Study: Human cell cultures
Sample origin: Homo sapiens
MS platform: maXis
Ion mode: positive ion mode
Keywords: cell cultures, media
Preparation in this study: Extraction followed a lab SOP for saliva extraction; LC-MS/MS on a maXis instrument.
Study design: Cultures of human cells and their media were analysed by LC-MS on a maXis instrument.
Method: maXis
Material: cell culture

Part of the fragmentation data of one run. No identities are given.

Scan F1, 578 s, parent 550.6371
80.943 = 49
90.973 = 42
92.944 = 52
172.001 = 51
173.995 = 46
184.094 = 52
195.104 = 52
215.994 = 41
223.045 = 36
296.138 = 10
298.341 = 100
299.068 = 46
301.217 = 30
327.000 = 34
351.206 = 44
355.060 = 29
358.945 = 43
382.975 = 32
395.900 = 29
491.148 = 32
491.204 = 32
546.929 = 13
547.380 = 29
547.588 = 34
548.598 = 57

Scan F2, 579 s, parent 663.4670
91.058 = 32
168.043 = 19
218.087 = 28
250.201 = 32
251.043 = 18
309.272 = 16
311.291 = 28
327.073 = 27
328.086 = 29
328.134 = 24
369.277 = 17
381.155 = 9
383.145 = 85
384.143 = 40
385.143 = 16
397.872 = 28
439.211 = 63
439.980 = 13
440.207 = 81
443.814 = 14
444.254 = 11
447.182 = 16
495.269 = 60
495.338 = 17
495.800 = 15
496.263 = 51
497.260 = 25
530.820 = 26
551.328 = 100
552.261 = 15
552.315 = 11
592.362 = 12
607.395 = 74
608.378 = 24
621.424 = 11
660.474 = 17

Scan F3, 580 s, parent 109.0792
108.084 = 21
109.077 = 100
109.097 = 34

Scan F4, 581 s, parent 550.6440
177.050 = 40
180.083 = 15
251.132 = 63
295.126 = 100
298.300 = 69
298.368 = 97
299.345 = 15
356.099 = 56
380.283 = 53
478.195 = 15
519.458 = 92

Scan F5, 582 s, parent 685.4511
200.853 = 35
225.928 = 46
280.925 = 100
285.058 = 41
335.075 = 32
335.104 = 15
361.037 = 19
417.221 = 70
434.260 = 56
486.197 = 43
508.599 = 26
513.397 = 45
516.975 = 62
520.315 = 37
561.532 = 29
565.129 = 51
566.154 = 44
623.014 = 53
645.018 = 43
665.468 = 38
666.547 = 19
683.430 = 72
683.596 = 69

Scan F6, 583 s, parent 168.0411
125.078 = 23
151.007 = 42
151.051 = 27
168.040 = 100

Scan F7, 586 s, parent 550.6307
158.969 = 43
173.982 = 45
173.999 = 85
221.136 = 52
226.091 = 100
246.923 = 55
249.105 = 35
276.991 = 39
283.212 = 16
298.339 = 48
299.334 = 47
307.061 = 53
310.165 = 18
356.128 = 43
356.321 = 54
380.038 = 41
380.958 = 43
393.207 = 14
407.893 = 8
418.207 = 45
548.450 = 21
548.503 = 34
548.607 = 33

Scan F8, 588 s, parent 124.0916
107.043 = 100

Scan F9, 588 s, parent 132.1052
86.099 = 51
129.089 = 13
132.103 = 100

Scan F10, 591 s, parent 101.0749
83.085 = 8
101.072 = 100

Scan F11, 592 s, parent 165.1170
78.926 = 8
83.067 = 32
124.088 = 63
125.083 = 35
148.089 = 54
165.117 = 100

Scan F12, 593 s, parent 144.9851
103.955 = 19
121.970 = 82
122.974 = 20
131.962 = 22
144.982 = 100

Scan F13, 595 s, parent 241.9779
87.992 = 31
138.103 = 51
195.967 = 100
225.122 = 75
240.125 = 15

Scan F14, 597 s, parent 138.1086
137.109 = 48
138.067 = 15
138.106 = 100

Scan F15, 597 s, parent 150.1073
80.949 = 100
134.066 = 62

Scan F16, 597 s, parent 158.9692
90.978 = 100
92.706 = 4

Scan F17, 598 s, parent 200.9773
130.977 = 5
132.952 = 3
137.967 = 8
142.975 = 7
143.961 = 20
153.959 = 14
155.977 = 10
159.971 = 21
160.975 = 10
166.984 = 6
177.990 = 12
179.974 = 9
182.962 = 28
184.984 = 12
187.970 = 7
200.974 = 100

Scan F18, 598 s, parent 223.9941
102.945 = 3
114.960 = 20
126.005 = 10
137.967 = 14
141.935 = 12
141.962 = 23
142.936 = 15
143.961 = 42
153.954 = 14
155.979 = 22
156.954 = 3
159.943 = 32
159.969 = 19
160.970 = 12
161.970 = 22
162.210 = 4
178.949 = 13
182.968 = 57
183.964 = 12
184.989 = 30
187.971 = 13
188.963 = 17
200.943 = 13
200.974 = 100
213.076 = 12

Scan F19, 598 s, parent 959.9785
233.182 = 48
290.933 = 31
296.864 = 100
305.815 = 79
305.900 = 32
320.786 = 75
464.743 = 39
465.021 = 29
536.776 = 37
731.601 = 88
745.468 = 18
854.180 = 19
865.538 = 42
867.565 = 44
915.390 = 53
946.295 = 35
949.973 = 25
954.139 = 18
954.652 = 65
955.810 = 30
957.970 = 34

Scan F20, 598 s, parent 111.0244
86.937 = 47
98.959 = 35
100.016 = 100
100.964 = 49
101.009 = 63
108.924 = 12

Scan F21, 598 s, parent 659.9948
106.065 = 8
136.061 = 10
210.909 = 9
313.233 = 3
400.853 = 12
512.658 = 10
546.639 = 9
549.298 = 11
552.598 = 7
575.724 = 9
589.644 = 9
591.745 = 6
605.963 = 4
617.226 = 13
640.794 = 13
654.670 = 6
657.558 = 4
659.986 = 100

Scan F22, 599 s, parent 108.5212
87.007 = 31
90.949 = 9
95.991 = 8
96.013 = 9
98.016 = 100
98.064 = 5
98.866 = 3
99.119 = 3
99.855 = 3

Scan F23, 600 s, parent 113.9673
90.944 = 100
100.945 = 70
